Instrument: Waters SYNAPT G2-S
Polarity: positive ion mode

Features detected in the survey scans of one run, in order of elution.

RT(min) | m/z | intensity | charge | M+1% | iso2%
9.81 | 277.110 | 5.8e2 | - | - | -
9.81 | 262.107 | 5.2e2 | - | - | -
9.81 | 319.077 | 5.2e2 | - | - | -
9.81 | 294.141 | 5.0e2 | - | - | -
9.81 | 643.259 | 4.0e2 | - | - | -
9.83 | 418.102 | 5.4e2 | - | - | -
9.83 | 719.317 | 4.4e2 | - | - | -
9.83 | 533.339 | 4.1e2 | - | - | -
9.83 | 413.119 | 4.0e2 | - | - | -
9.84 | 701.305 | 7.6e2 | 1 | 46 | -
9.84 | 674.307 | 7.0e2 | - | - | -
9.84 | 714.297 | 4.7e2 | - | - | -
9.86 | 313.156 | 5.0e2 | - | - | -
9.88 | 475.127 | 4.9e2 | - | - | -
9.88 | 336.214 | 4.0e2 | - | - | -
9.90 | 615.201 | 5.8e2 | - | - | -
9.90 | 474.181 | 5.3e2 | - | - | -
9.90 | 196.076 | 5.2e2 | - | - | -
9.91 | 319.129 | 8.7e2 | - | - | -
9.91 | 425.203 | 5.9e2 | - | - | -
9.91 | 415.166 | 5.0e2 | - | - | -
9.91 | 331.077 | 4.8e2 | - | - | -
9.91 | 319.057 | 4.7e2 | - | - | -
9.93 | 416.144 | 5.7e2 | - | - | -
9.93 | 417.111 | 5.7e2 | - | - | -
9.93 | 247.058 | 4.9e2 | - | - | -
9.93 | 773.344 | 4.6e2 | - | - | -
9.93 | 225.121 | 4.3e2 | - | - | -
9.93 | 319.074 | 4.2e2 | - | - | -
9.93 | 489.200 | 4.1e2 | - | - | -
9.95 | 399.244 | 5.6e2 | - | - | -
9.95 | 333.108 | 5.3e2 | - | - | -
9.95 | 376.351 | 5.2e2 | - | - | -
9.98 | 294.139 | 5.2e2 | - | - | -
9.98 | 391.147 | 4.8e2 | - | - | -
9.98 | 375.210 | 4.7e2 | - | - | -
9.98 | 124.074 | 4.5e2 | - | - | -
9.98 | 418.146 | 4.4e2 | - | - | -
9.98 | 741.299 | 4.3e2 | - | - | -
9.98 | 352.106 | 4.3e2 | - | - | -
9.98 | 380.169 | 4.0e2 | - | - | -
9.98 | 429.234 | 4.0e2 | - | - | -
9.99 | 288.122 | 4.8e2 | - | - | -
9.99 | 263.099 | 4.4e2 | - | - | -
9.99 | 299.105 | 4.3e2 | - | - | -
9.99 | 763.206 | 4.1e2 | - | - | -
9.99 | 355.281 | 4.1e2 | - | - | -
10.01 | 347.129 | 7.5e2 | - | - | -
10.01 | 529.193 | 6.5e2 | - | - | -
10.01 | 387.081 | 5.1e2 | - | - | -
10.01 | 424.357 | 4.7e2 | - | - | -
10.01 | 658.500 | 4.0e2 | - | - | -
10.03 | 471.112 | 1.0e3 | - | - | -
10.03 | 225.141 | 6.8e2 | - | - | -
10.03 | 400.171 | 5.7e2 | - | - | -
10.03 | 507.274 | 4.1e2 | - | - | -
10.04 | 378.092 | 5.5e2 | - | - | -
10.04 | 405.100 | 5.2e2 | - | - | -
10.04 | 570.448 | 4.8e2 | - | - | -
10.06 | 333.055 | 1.1e3 | - | - | -
10.06 | 309.039 | 1.0e3 | - | - | -
10.06 | 739.617 | 6.7e2 | - | - | -
10.06 | 269.300 | 6.6e2 | - | - | -
10.06 | 347.109 | 5.4e2 | - | - | -
10.06 | 215.070 | 4.8e2 | - | - | -
10.06 | 659.240 | 4.0e2 | - | - | -
10.08 | 388.117 | 8.6e2 | - | - | -
10.08 | 332.061 | 7.0e2 | - | - | -
10.08 | 240.060 | 6.9e2 | - | - | -
10.08 | 260.089 | 5.2e2 | - | - | -
10.08 | 351.085 | 5.0e2 | - | - | -
10.08 | 328.353 | 4.7e2 | - | - | -
10.10 | 389.107 | 8.6e2 | - | - | -
10.10 | 150.026 | 6.5e2 | - | - | -
10.10 | 448.127 | 6.0e2 | - | - | -
10.10 | 232.094 | 6.0e2 | - | - | -
10.10 | 362.120 | 5.7e2 | - | - | -
10.10 | 325.144 | 5.3e2 | - | - | -
10.10 | 230.136 | 4.7e2 | - | - | -
10.10 | 190.105 | 4.4e2 | - | - | -
10.10 | 189.055 | 4.4e2 | - | - | -
10.10 | 362.073 | 3.9e2 | - | - | -
10.11 | 236.085 | 8.2e2 | - | - | -
10.11 | 686.236 | 5.6e2 | - | - | -
10.11 | 837.226 | 5.0e2 | - | - | -
10.11 | 614.474 | 4.7e2 | - | - | -
10.11 | 421.240 | 4.5e2 | - | - | -
10.11 | 486.182 | 4.4e2 | - | - | -
10.11 | 402.403 | 4.4e2 | - | - | -
10.13 | 361.117 | 1.0e3 | - | - | -
10.13 | 332.052 | 7.1e2 | - | - | -
10.13 | 333.113 | 5.3e2 | - | - | -
10.13 | 172.040 | 5.1e2 | - | - | -
10.13 | 133.062 | 4.4e2 | - | - | -
10.13 | 418.105 | 4.2e2 | - | - | -
10.13 | 248.128 | 4.1e2 | - | - | -
10.13 | 217.101 | 4.1e2 | - | - | -
10.15 | 291.068 | 9.3e2 | - | - | -
10.15 | 237.070 | 7.7e2 | - | - | -
10.15 | 170.127 | 5.9e2 | - | - | -
